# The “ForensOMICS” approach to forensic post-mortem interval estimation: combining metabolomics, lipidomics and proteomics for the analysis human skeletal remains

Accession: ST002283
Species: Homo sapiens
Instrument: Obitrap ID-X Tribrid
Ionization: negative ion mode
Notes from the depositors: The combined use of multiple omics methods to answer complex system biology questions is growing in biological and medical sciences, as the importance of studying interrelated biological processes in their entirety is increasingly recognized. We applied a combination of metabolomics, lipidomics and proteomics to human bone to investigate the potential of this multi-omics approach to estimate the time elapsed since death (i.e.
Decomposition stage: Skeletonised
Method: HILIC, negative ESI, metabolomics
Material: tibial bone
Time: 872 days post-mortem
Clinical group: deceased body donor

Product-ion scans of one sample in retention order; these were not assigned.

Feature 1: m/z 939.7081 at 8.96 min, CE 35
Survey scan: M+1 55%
113.1192	14
119.8888	14
148.9809	19
185.2338	21
216.0110	23
242.9144	23
253.2148	48
254.2194	24
255.2318	100
327.2150	30
333.7894	24
362.0584	30
413.0346	22
490.0146	24
629.3218	32
642.6920	26
761.4180	32
893.6234	44

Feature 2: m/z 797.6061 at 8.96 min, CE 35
86.8982	9
111.0809	22
116.0982	11
148.9548	15
164.8911	13
173.0811	18
246.8482	16
247.1166	22
255.2317	36
279.1141	18
283.2637	38
372.1841	15
485.3475	35
503.4958	16
513.3753	36
602.4287	20
619.4037	100
723.8505	19
751.4975	41
751.6074	95

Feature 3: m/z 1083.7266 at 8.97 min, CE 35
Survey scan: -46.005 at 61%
111.9106	45
158.8781	56
195.1894	64
219.2425	68
219.2775	62
284.1180	59
329.9424	69
412.2753	85
416.7502	67
434.7501	72
464.9352	68
545.7701	69
667.2553	100
762.3680	79
952.4218	74
1000.5763	73
1080.9852	77

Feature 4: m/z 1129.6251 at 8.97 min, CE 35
112.9851	80
146.9218	74
194.9926	72
221.0027	82
261.2664	80
382.8074	84
531.9523	82
543.9517	96
613.4355	84
711.6279	95
762.7764	94
928.3786	87
1055.1359	100

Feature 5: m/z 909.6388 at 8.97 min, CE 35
96.9595	100
157.8068	30
172.8107	30
186.1600	30
249.0328	41
263.8610	37
384.6524	41
384.9489	41
438.8503	43
542.4357	48
606.1683	40
698.5276	43
884.9655	44
909.6370	87

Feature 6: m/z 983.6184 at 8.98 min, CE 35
102.9564	5
134.9591	9
135.0664	7
151.0687	6
171.1016	15
207.0374	8
255.2317	74
277.9513	9
281.2472	100
307.1898	9
522.4109	10
522.9775	10
541.0250	10
638.5260	13
819.6292	13
852.4832	10
852.9651	10

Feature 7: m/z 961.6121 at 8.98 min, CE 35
97.8818	7
108.1420	7
146.9603	53
149.8653	10
173.1077	11
174.9550	100
181.8746	10
187.7928	11
239.0338	11
255.2320	20
266.9931	12
277.8441	13
281.2470	28
344.3873	11
386.0004	12
469.9818	14
897.6719	24
959.7984	16

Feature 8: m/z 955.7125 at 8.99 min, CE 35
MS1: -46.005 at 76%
124.0207	4
142.0906	5
255.2314	10
281.2473	9
326.1304	7
415.1561	6
681.6731	7
742.8917	7
777.5396	23
798.7717	7
819.5817	31
909.6454	100
917.9745	6

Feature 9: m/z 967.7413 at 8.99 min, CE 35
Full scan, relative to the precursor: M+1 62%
112.9848	12
125.0964	4
155.1067	8
171.1014	5
180.9722	5
209.1170	19
253.2153	4
255.2315	88
281.2470	100
282.2510	5
309.2054	13
327.2167	6
392.1110	4
423.4161	4
451.4729	4
771.6361	17
803.6372	5

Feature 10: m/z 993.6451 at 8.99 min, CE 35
109.9719	3
112.9849	38
133.0659	4
150.0862	4
157.0621	4
180.9724	6
209.1171	6
237.8635	5
253.2181	4
255.2305	7
265.1729	4
268.7963	4
279.2313	5
281.2470	100
282.2510	7
283.2625	11
291.1943	5
295.2260	8
309.2047	7
450.7822	5
451.1471	5
797.6514	33
804.9739	5
814.8244	6

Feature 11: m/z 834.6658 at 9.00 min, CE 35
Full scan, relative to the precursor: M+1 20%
97.0651	4
125.0963	49
187.0965	14
243.1224	4
255.2316	6
261.1329	9
281.2471	19
283.2628	25
309.2783	9
499.3639	3
525.3782	19
527.3939	23
553.4088	5
700.5595	3
701.5606	14
791.6377	100

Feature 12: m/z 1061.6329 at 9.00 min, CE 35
104.0983	13
112.9848	100
139.0353	16
207.9683	21
420.7758	21
638.9913	23
646.1710	24
791.7750	25
863.8635	23

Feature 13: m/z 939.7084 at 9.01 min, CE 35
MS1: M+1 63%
101.9846	10
125.9085	12
193.0599	15
249.1013	22
253.2160	19
255.2315	81
281.2475	37
283.0947	18
283.2627	21
310.0283	18
368.0745	18
373.1461	20
631.8588	28
761.4207	40
893.6243	100

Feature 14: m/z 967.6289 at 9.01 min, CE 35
112.9849	35
132.1250	4
137.0962	7
155.1069	15
171.1018	4
180.9717	7
186.8032	5
209.1170	21
255.2315	86
281.2470	100
291.1945	8
309.2050	12
327.2154	7
351.4120	5
437.3612	7
505.3066	7
506.1068	5
517.2453	5
604.2722	5
734.5894	6
771.6348	28

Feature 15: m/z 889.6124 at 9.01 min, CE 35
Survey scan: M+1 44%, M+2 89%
94.9748	34
96.0433	33
102.9559	65
106.0916	37
129.1433	47
134.1220	53
139.9077	65
286.8211	64
472.2116	62
570.0411	65
598.8549	72
664.8289	68
771.6378	100
887.8676	70

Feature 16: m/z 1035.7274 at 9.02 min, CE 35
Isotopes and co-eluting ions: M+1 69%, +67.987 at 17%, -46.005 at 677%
112.9848	100
123.0988	18
202.0270	25
308.0811	27
325.1880	26
335.2274	23
377.9673	25
409.4543	28
415.8965	26
486.0869	27
694.0312	26
730.3762	25
759.8203	26

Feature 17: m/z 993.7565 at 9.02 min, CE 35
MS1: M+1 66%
112.9848	13
180.9720	4
209.1171	9
255.2313	4
281.2468	100
282.2504	6
283.2634	6
291.1958	5
293.2096	4
309.2051	7
395.8413	3
454.1947	3
797.6502	15
867.7470	3

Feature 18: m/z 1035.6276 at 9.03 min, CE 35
101.9535	10
102.9261	8
109.9453	11
112.9849	100
232.2947	12
257.7818	16
281.2475	29

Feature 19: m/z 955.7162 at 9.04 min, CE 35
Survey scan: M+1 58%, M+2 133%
105.0386	4
110.0382	4
112.9198	4
118.1440	5
134.8810	4
204.2589	7
255.2310	14
409.6572	6
437.4103	7
495.0959	8
559.1498	8
570.2173	7
646.0008	7
777.5402	41
819.5820	28
891.6273	11
909.6458	100

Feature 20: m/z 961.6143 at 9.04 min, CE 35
118.1042	3
118.9894	3
124.8785	3
146.9603	57
174.9551	100
176.0649	4
253.2161	6
281.2472	8
689.4395	5
915.6997	7
950.2649	5

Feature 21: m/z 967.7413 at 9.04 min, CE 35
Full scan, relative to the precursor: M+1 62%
112.9850	32
115.0268	3
130.8502	4
134.1206	3
137.0965	6
138.0707	4
140.9834	4
153.9715	5
155.1070	14
180.9725	5
209.1172	26
244.8176	4
254.0326	5
255.2316	100
256.2345	5
281.2471	97
282.2521	5
289.8340	5
291.1951	9
309.2056	16
320.7222	4
497.2410	5
706.3641	5
749.3492	5
771.6367	33
885.7142	5

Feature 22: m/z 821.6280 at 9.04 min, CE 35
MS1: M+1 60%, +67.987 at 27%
168.0419	14
771.6354	100

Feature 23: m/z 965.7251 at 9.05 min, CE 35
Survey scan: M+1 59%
97.0654	4
106.9485	5
107.0540	5
109.9628	4
125.0631	5
125.0965	7
142.0294	6
147.8160	5
159.9666	7
161.9714	5
166.1805	7
178.9601	7
234.2863	7
247.1723	7
253.2159	8
255.2315	90
256.2345	10
279.2310	10
281.2472	100
282.2500	15
307.1891	13
327.2150	9
341.0160	6
573.3481	7
685.6242	7
801.6085	10
843.6544	12
901.7116	12

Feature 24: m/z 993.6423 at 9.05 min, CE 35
112.9850	11
123.0682	3
155.1068	8
209.1170	5
281.2471	100
282.2508	4
309.2053	6
327.0372	5
560.8287	5
631.4102	5
797.6526	6
822.2169	5

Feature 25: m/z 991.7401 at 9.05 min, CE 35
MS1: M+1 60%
112.9850	4
142.9841	4
148.9125	4
153.0913	5
177.1274	3
253.0851	5
255.2309	8
279.2311	8
281.2471	100
282.2499	13
283.2639	5
307.1906	5
433.7091	4
566.2864	4
642.9477	5
673.8071	5
713.7609	4
841.9752	4
927.7203	11
945.7254	5

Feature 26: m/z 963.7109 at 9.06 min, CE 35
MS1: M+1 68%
146.9603	7
151.0760	6
171.1018	8
174.9544	7
177.1278	6
186.9916	5
197.1169	7
203.1062	7
237.1480	10
240.1310	4
247.1329	9
253.2161	17
255.2315	90
279.2313	21
281.2472	100
287.1631	6
305.1742	6
307.0444	4
394.2148	5
533.0076	5
542.6769	5
575.3893	6
799.6061	5
813.6589	24
841.6532	38
881.6879	8
899.6949	19
917.7117	8

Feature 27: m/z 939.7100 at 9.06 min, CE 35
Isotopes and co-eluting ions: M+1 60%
101.0784	10
115.0628	11
227.2004	16
242.2334	16
253.2156	38
255.2313	100
281.2460	27
293.2822	17
572.8761	18
756.5992	20
761.4177	32
893.6231	69

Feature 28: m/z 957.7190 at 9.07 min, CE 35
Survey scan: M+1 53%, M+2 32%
115.8398	14
150.8782	15
255.2314	100
275.8852	18
281.2465	45
282.0762	21
347.4206	17
736.3586	20
779.5491	31
821.5850	22
896.0483	21
911.6458	63
957.7318	55

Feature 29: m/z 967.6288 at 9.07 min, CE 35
112.9849	23
127.0341	5
137.0964	6
155.1070	17
158.0723	5
209.1170	24
255.2315	98
281.2469	100
282.2494	7
291.1959	10
309.2059	10
327.2157	9
401.0964	6
544.1237	6
771.6373	15

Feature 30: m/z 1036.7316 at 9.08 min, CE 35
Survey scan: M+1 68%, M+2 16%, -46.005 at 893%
101.8934	14
112.9849	100
113.0125	15
165.9100	19
251.9139	19
822.8259	24
859.0132	26
881.8456	25

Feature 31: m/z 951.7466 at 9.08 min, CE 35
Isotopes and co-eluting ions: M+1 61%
139.8565	33
228.1095	46
255.2316	100
281.2469	100
302.7522	42
349.1476	42
382.0323	51
467.7307	40
469.0875	48
476.5659	42
539.3724	50
747.1956	45
855.1033	52

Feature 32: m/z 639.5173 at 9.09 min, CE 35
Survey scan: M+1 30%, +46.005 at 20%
117.1011	14
147.2942	19
147.3041	33
147.3136	64
147.3242	34
147.3334	18
173.4093	100
197.7082	15
250.5837	17
346.7262	15
395.9393	15

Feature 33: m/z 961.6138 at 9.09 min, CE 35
96.1137	14
97.9736	11
104.0360	13
118.9652	18
121.8978	14
121.9190	16
146.9604	60
153.8451	15
174.9552	100
196.9760	20
202.0426	20
255.2310	32
256.9535	19
281.2467	23
490.0970	23
897.6832	38
915.6897	29

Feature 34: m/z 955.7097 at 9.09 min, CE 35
142.0837	5
150.8419	5
159.9985	5
255.2321	15
281.2461	11
305.6897	6
314.9279	7
331.8012	7
361.2906	6
364.3320	7
372.7746	6
419.2095	6
423.9549	7
630.9169	7
691.0479	7
777.5413	38
819.5808	22
909.6461	100

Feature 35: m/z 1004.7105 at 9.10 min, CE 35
121.1433	24
176.1012	27
261.9090	33
281.2473	100
282.2495	35
381.7637	34
416.9201	32
868.5984	39
958.7166	84
959.8081	54

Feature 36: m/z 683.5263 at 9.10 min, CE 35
505.3183	100
637.4153	40

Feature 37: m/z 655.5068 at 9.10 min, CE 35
83.9328	87
220.1202	76
284.2791	100
518.5100	84
530.5652	90

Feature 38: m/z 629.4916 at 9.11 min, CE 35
166.1194	82
167.1098	91
454.9683	100
520.0471	88

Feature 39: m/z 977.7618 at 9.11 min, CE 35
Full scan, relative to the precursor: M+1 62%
99.1053	10
135.9233	14
205.9541	18
215.1691	22
229.0740	24
249.9098	23
281.2467	100
440.3478	22
480.4734	21
495.2390	24

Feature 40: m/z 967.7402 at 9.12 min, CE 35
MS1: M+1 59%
110.9185	3
155.1068	10
165.1714	4
209.1171	10
255.2315	100
265.7074	4
281.2471	92
282.2510	9
291.1949	6
309.2062	11
327.2164	9
349.2741	5
363.0670	5
491.9123	5
851.1680	6
872.0786	6
885.7117	5
943.9250	5

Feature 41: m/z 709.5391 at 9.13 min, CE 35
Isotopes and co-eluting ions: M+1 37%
87.8901	66
90.8858	66
112.9852	85
113.0923	81
115.0424	69
122.8567	72
200.1523	76
221.1862	69
281.2474	100
350.9723	78
393.7315	76
434.8034	92

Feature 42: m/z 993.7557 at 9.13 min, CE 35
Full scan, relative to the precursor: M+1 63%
112.9848	7
155.1067	8
209.1171	9
281.2469	100
282.2503	6
291.1952	5
309.2060	5
327.2157	3
829.6485	4
911.7231	3
947.7177	6

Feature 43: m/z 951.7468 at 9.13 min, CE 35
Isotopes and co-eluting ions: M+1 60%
101.1000	19
106.9809	23
141.8139	23
236.8251	28
238.0155	43
255.2316	72
281.2469	100
359.0097	38
442.1865	39
550.6839	37
660.3454	38

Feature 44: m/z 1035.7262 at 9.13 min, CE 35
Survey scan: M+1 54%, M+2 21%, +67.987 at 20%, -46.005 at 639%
108.9377	25
112.9850	100
160.0170	21
238.0137	27
249.9871	29
281.2480	39
283.9407	28
690.6397	34
799.8806	35
887.2377	33

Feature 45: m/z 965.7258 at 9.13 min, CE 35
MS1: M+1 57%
118.9540	4
153.0912	8
155.1075	5
162.8238	4
163.1113	6
184.0004	5
253.2149	6
255.2316	100
256.2342	6
257.9762	5
281.2470	95
289.1787	6
307.1895	23
325.2004	8
422.3013	6
619.4567	10
642.8752	6
746.0333	6
798.8336	6
801.6189	17
815.6392	15
883.6987	7
901.7098	17

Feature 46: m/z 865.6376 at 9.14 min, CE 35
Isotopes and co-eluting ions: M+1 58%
133.8965	10
160.1885	10
193.2390	12
194.0630	12
281.2473	12
340.3558	15
371.3551	14
423.7216	15
527.2834	13
650.3263	14
722.4402	14
821.5834	100

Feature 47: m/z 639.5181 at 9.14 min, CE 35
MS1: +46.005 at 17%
115.9422	74
180.1332	77
218.9657	74
240.0081	100
293.9492	80
322.7269	80
386.4778	86
554.2209	87
635.8013	87

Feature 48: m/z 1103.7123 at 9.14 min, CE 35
112.9850	76
262.9790	50
270.2647	45
457.7957	51
461.0151	53
529.8954	48
598.7684	50
670.8177	54
731.9298	57
1057.8728	100

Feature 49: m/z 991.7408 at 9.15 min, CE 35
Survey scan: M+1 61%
255.2318	7
279.2315	3
281.2470	100
282.2504	7
289.1789	6
307.1898	7
813.6230	4
827.6368	5
841.6516	6
909.7178	3
927.7239	15

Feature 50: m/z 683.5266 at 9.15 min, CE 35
505.3184	100
637.4147	50

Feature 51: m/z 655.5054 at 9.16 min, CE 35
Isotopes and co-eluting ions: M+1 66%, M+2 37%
114.9122	62
127.1219	66
227.0077	62
232.9578	65
416.0978	67
542.5881	100
611.5666	72
